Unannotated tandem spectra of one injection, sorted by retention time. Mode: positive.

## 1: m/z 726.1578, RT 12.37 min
117.094 5
176.072 3
179.108 4
186.129 4
193.078 4
195.098 5
201.050 4
203.028 4
206.140 3
225.121 4
226.943 8
237.107 5
247.830 5
265.082 3
284.973 4
295.150 4
311.144 7
313.023 5
314.169 4
367.187 4
409.176 4
430.916 4
453.214 4
458.007 4
497.227 4
503.310 4
505.319 5
506.350 4
559.225 4
563.383 3
582.401 4
621.412 4
633.208 4
685.432 100
686.438 50
687.437 14

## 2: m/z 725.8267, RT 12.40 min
115.077 5
117.096 4
124.101 4
133.085 3
157.121 12
179.068 4
183.104 4
209.082 3
226.956 3
235.129 4
266.144 3
270.975 4
296.150 3
320.865 3
321.127 3
337.994 3
342.223 3
349.664 3
353.158 4
384.166 5
408.076 3
409.213 4
419.332 3
425.201 4
453.062 3
455.080 3
455.192 3
466.299 4
497.182 4
520.891 4
555.358 4
622.401 3
685.434 100
686.437 40
687.439 9
688.432 4

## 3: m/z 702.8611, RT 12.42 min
103.093 8
132.994 12
137.061 8
155.070 8
158.964 34
179.049 7
180.074 7
181.090 10
193.133 7
195.085 6
200.949 6
214.957 6
225.081 6
226.954 100
227.943 6
251.129 5
252.130 6
257.074 6
275.090 6
293.033 6
296.150 5
299.194 6
315.177 10
323.126 5
327.037 7
332.889 6
337.107 6
339.136 6
340.886 6
346.020 7
362.921 10
430.921 7
431.160 6
533.341 7
699.535 7
701.324 5

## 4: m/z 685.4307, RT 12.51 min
90.981 3
118.969 3
135.006 11
158.966 3
173.021 3
179.179 3
195.102 5
197.080 3
208.947 3
211.092 3
224.077 4
226.952 7
235.093 3
251.132 3
267.116 3
269.133 3
296.996 3
337.125 3
341.160 4
345.007 3
345.186 3
346.024 3
346.144 3
349.198 3
356.112 3
362.920 3
377.221 3
383.193 3
391.207 3
399.206 4
538.200 3
555.304 3
625.500 3
683.463 3
683.641 4
685.433 100

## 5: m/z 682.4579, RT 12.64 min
140.086 39
163.003 36
225.106 34
226.962 44
235.132 40
237.111 53
249.150 44
270.980 100
340.969 38
341.037 34
341.164 49
342.056 37
349.201 43
381.160 38
408.210 37
425.248 35
437.216 38
441.210 49
477.024 36
501.248 47
607.384 54
616.502 58
663.459 45

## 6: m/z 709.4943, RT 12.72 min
90.978 4
132.101 4
192.185 4
195.099 5
200.960 4
205.082 4
209.079 4
237.109 7
244.057 4
249.065 4
259.055 4
275.172 5
283.079 4
295.110 5
303.230 5
306.169 4
311.151 6
339.285 4
351.172 6
381.156 4
398.131 4
403.172 4
495.261 8
507.209 5
551.333 6
596.103 5
607.400 6
608.395 4
621.393 4
641.511 100
642.514 49
643.508 14
663.465 6

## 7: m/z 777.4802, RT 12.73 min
117.095 8
155.070 6
158.970 6
209.040 7
213.107 7
217.174 7
221.134 7
227.129 6
250.172 6
270.972 7
276.235 6
279.141 8
343.061 6
351.178 5
359.268 9
367.213 6
379.177 6
419.124 6
432.269 8
437.028 6
517.294 6
626.209 6
641.429 8
641.506 100
642.516 54
643.513 21

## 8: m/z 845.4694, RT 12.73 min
135.003 7
147.104 13
158.967 60
177.115 9
191.129 5
215.151 9
222.132 5
226.952 100
236.939 7
270.970 5
272.966 6
289.803 6
307.190 5
309.173 5
334.269 6
347.179 6
362.928 9
385.174 6
387.325 5
460.879 5
485.263 7
490.347 6
498.914 6
593.258 6
599.478 5
642.495 7
712.334 7
842.714 6

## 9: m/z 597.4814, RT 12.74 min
121.068 5
123.060 4
162.988 6
167.035 6
181.085 12
197.075 7
204.061 6
209.115 5
223.092 5
231.064 5
237.102 15
239.122 5
249.110 6
265.135 5
275.119 5
279.117 7
281.149 6
294.146 6
295.150 12
297.184 5
312.320 6
325.231 7
327.136 5
419.358 6
441.271 6
447.195 5
455.236 6
595.498 5
597.486 100

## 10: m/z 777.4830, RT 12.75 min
87.090 5
90.073 5
113.110 4
125.099 4
131.110 4
143.039 4
159.996 4
223.092 4
225.009 4
226.949 9
234.815 5
269.991 4
329.200 4
396.748 5
435.186 4
541.308 4
601.321 4
641.509 100
642.508 39
643.488 4
643.526 11
741.446 4

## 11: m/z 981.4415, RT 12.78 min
104.110 5
132.989 5
158.964 16
159.966 11
226.953 100
227.955 8
237.111 5
270.951 4
287.148 5
290.938 4
294.937 7
298.966 7
311.114 5
362.931 21
366.902 5
411.070 6
482.201 4
516.965 4

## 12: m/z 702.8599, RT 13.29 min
90.982 3
158.964 14
200.955 3
226.951 100
227.955 4
294.939 3
362.923 18
430.906 7

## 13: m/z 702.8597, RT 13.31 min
158.966 14
226.952 100
227.952 3
294.941 7
362.924 15
430.910 8

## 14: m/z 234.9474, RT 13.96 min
117.966 6
131.009 5
132.904 15
146.917 6
149.907 7
150.920 6
151.907 5
158.996 8
160.911 13
168.928 30
169.931 9
174.983 9
179.859 5
184.951 6
186.937 38
187.938 7
194.977 6
198.926 5
200.922 8
203.942 12
204.947 100
205.942 13
206.941 8
209.952 8
216.937 7

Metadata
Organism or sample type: Mus musculus
MS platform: maXis 4G
Time: time point 3
Extract: methanol-water (7:3)
Material: feces
Treatment: glycocholic acid gavage
Data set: Bile acids gavage experiment
